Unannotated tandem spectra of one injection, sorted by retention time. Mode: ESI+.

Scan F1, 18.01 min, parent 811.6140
mz = 184.0734,811.6157,809.6061,808.6240,185.0768,124.9994,86.0966
Height = 100.0,82.3,9.0,6.5,5.4,2.8,2.8

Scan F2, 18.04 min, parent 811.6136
mz = 184.0732,811.6147,809.6093,808.6216,185.0766,125.0003,86.0965,135.1166,808.5513,95.0851,109.1009,270.0770
Height = 100.0,60.0,6.6,6.1,5.1,3.7,2.9,2.3,2.2,2.2,2.2,2.0

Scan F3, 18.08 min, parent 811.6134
mz = 184.0732,811.6144,809.6128,808.6222,185.0762,124.9993,270.0760,86.0968,808.5629,261.2224,243.2102
Height = 100.0,46.8,8.8,7.4,5.9,3.8,3.0,2.8,2.3,2.2,2.2

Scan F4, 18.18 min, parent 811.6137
mz = 184.0733,811.6161,808.6218,809.6223,185.0762,125.0000,808.5557,86.0971,109.1014,121.1011
Height = 100.0,26.5,10.2,7.2,7.0,3.6,3.2,2.6,2.6,2.2

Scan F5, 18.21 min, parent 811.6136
mz = 184.0731,811.6148,808.6204,809.6187,185.0760,808.5519,124.9993,95.0857,86.0961
Height = 100.0,22.9,8.3,7.4,6.8,3.6,2.7,2.5,2.4

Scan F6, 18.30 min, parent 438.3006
mz = 438.3008,378.2795,379.2829,406.2757,436.4153,424.2850,407.2786,425.2892
Height = 100.0,77.7,21.5,14.6,11.0,10.4,4.7,4.3

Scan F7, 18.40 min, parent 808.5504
mz = 184.0733,808.5516,258.0762
Height = 100.0,15.8,5.5

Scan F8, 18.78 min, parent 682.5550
mz = 409.2977,410.3018,682.5559,411.3063,340.2274,81.0698,411.2780,137.1320,300.1957,680.5052,95.0855,268.1693
Height = 100.0,31.7,15.9,6.1,6.1,5.0,3.3,2.9,2.7,2.5,2.3,2.0

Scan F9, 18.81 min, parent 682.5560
mz = 409.2979,410.3018,682.5554,411.3055,340.2273,81.0701,300.1951,394.2744,95.0857,477.3587
Height = 100.0,36.5,17.7,7.1,6.2,4.6,3.5,2.6,2.2,2.1

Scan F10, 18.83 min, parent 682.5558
mz = 409.2975,410.3019,682.5552,411.3058,340.2267,81.0698,300.1952,394.2742
Height = 100.0,35.3,17.7,6.6,5.1,3.6,3.2,2.8

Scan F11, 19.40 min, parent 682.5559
mz = 409.2976,410.3029,682.5562,411.3058,340.2275,377.2719,300.1949
Height = 100.0,32.0,14.0,4.7,4.5,4.5,2.8

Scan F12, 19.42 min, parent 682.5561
mz = 409.2977,410.3023,682.5564,411.3050,340.2273,377.2725,446.3420
Height = 100.0,35.4,17.0,6.8,4.9,3.6,2.7

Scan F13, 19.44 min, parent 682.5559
mz = 409.2977,410.3022,682.5567,411.3073,340.2285,377.2719,300.1956,394.2747,362.2469
Height = 100.0,31.6,15.7,7.3,4.8,3.9,2.7,2.5,2.2

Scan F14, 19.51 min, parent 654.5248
mz = 381.2666,382.2718,366.2435,654.5248,364.2634,367.2461,383.2775,652.5128,365.2684,394.2747,636.5174
Height = 100.0,45.7,30.9,18.7,13.2,9.0,8.6,3.7,3.4,2.7,2.7

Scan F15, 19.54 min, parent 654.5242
mz = 381.2662,382.2720,366.2430,654.5252,364.2633,367.2462,383.2755,652.5074,365.2669,312.1967,272.1644,636.5137,394.2726,81.0701
Height = 100.0,48.0,32.9,19.4,14.4,8.0,7.3,4.1,3.8,3.4,2.5,2.4,2.2,2.1

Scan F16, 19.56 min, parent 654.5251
mz = 381.2663,382.2716,366.2436,654.5249,364.2633,383.2756,367.2474,652.5106,312.1971,254.1550,636.5132,365.2675,81.0706,484.3585
Height = 100.0,44.8,34.8,17.0,16.7,9.3,7.4,3.0,2.9,2.3,2.2,2.1,2.1,2.0

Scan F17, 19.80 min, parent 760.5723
mz = 184.0734,760.5754,758.5530,758.6073,81.0700,185.0771,95.0862
Height = 100.0,19.2,12.7,7.5,6.2,5.9,5.3

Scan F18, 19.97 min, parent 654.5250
mz = 381.2665,382.2720,366.2432,654.5248,364.2639,383.2761,367.2468,365.2672,312.1969
Height = 100.0,48.8,33.7,16.1,15.0,9.5,8.7,3.7,2.8

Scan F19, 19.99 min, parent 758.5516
mz = 184.0735,758.5529,102.1275,185.0763
Height = 100.0,19.6,7.6,7.0

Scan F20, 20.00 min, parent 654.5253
mz = 381.2666,382.2720,366.2431,654.5254,364.2639,383.2764,367.2466,365.2672,312.1965
Height = 100.0,47.4,30.8,16.4,13.3,9.1,8.0,3.6,2.8

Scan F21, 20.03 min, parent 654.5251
mz = 381.2668,382.2723,366.2435,654.5256,364.2644,383.2764,367.2468,365.2673,312.1970
Height = 100.0,46.6,33.0,15.8,13.7,8.4,8.4,4.1,2.7

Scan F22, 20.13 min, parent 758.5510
mz = 184.0734,758.5518,102.1278,185.0765
Height = 100.0,15.6,7.2,5.3

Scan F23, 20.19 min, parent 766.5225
mz = 102.1279,508.2847,766.5215,184.0736,304.0964,509.2886,103.1313,305.1017
Height = 100.0,37.4,25.4,17.0,16.1,10.3,7.3,5.1

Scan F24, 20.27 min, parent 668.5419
mz = 395.2826,380.2589,396.2871,393.2668,668.5420,394.2725,381.2614,666.5298,364.2643,397.2916,378.2423,81.0705,324.1973,392.2596,294.1868,665.5429,95.0854
Height = 100.0,43.1,42.0,37.8,26.1,19.2,13.3,10.3,9.5,8.5,6.2,5.9,4.9,4.7,4.1,3.7,3.6

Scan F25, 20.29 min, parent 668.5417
mz = 395.2827,380.2594,393.2671,396.2879,668.5427,394.2727,381.2627,364.2639,666.5303,397.2918,81.0697,294.1860,365.2689,378.2452,324.1974,665.5415,392.2592,484.3579,95.0858
Height = 100.0,51.1,45.1,42.4,23.6,21.5,13.4,10.4,10.3,8.1,6.1,5.6,5.5,5.3,5.2,4.7,4.0,4.0,3.4

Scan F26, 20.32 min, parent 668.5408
mz = 395.2825,380.2592,396.2881,393.2676,668.5433,394.2712,364.2648,381.2630,666.5302,397.2915,81.0701,378.2418,665.5440,326.2109,324.1959,392.2588,294.1858
Height = 100.0,52.5,40.3,39.4,25.5,19.2,12.7,12.7,10.8,6.9,5.4,5.3,4.6,3.8,3.5,3.4,3.2

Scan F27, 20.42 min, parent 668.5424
mz = 395.2822,380.2586,396.2879,668.5431,381.2625,364.2634,393.2682,397.2911,666.5331,394.2723,81.0704,294.1860,382.2661,484.3568,365.2677,665.5421
Height = 100.0,55.1,40.4,24.0,14.1,14.0,10.0,9.9,5.1,5.0,4.1,4.1,3.6,3.4,3.3,3.3

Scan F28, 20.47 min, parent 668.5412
mz = 395.2826,380.2588,396.2875,668.5417,381.2629,364.2643,397.2912,81.0699,394.2729,393.2674,665.5394,666.5328,636.5140,365.2673,294.1880
Height = 100.0,58.7,40.3,21.9,16.2,15.9,8.0,5.1,4.4,4.3,4.3,4.0,3.9,3.8,3.7

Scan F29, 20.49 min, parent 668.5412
mz = 395.2819,380.2585,396.2874,668.5421,381.2622,364.2635,397.2919,666.5396,81.0702,393.2665,484.3562,365.2676,636.5134,294.1874,95.0851
Height = 100.0,58.0,44.7,26.4,15.7,14.2,9.2,5.0,4.5,3.8,3.8,3.7,3.7,3.6,3.5

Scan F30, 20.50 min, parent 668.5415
mz = 395.2823,380.2588,396.2870,668.5411,381.2632,364.2632,397.2923,365.2674,294.1867,81.0697,636.5139,665.5428
Height = 100.0,58.8,46.1,26.4,13.9,13.0,8.5,4.2,3.7,3.7,3.7,3.6

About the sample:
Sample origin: Ircinia (sponge)
Method: C18 reversed phase, positive ESI, Bruker ImpactII Qq-TOF
Setting: Solomon Islands
Extract: dichloromethane-methanol (1:1)
Material: frozen sponge tissue
Title: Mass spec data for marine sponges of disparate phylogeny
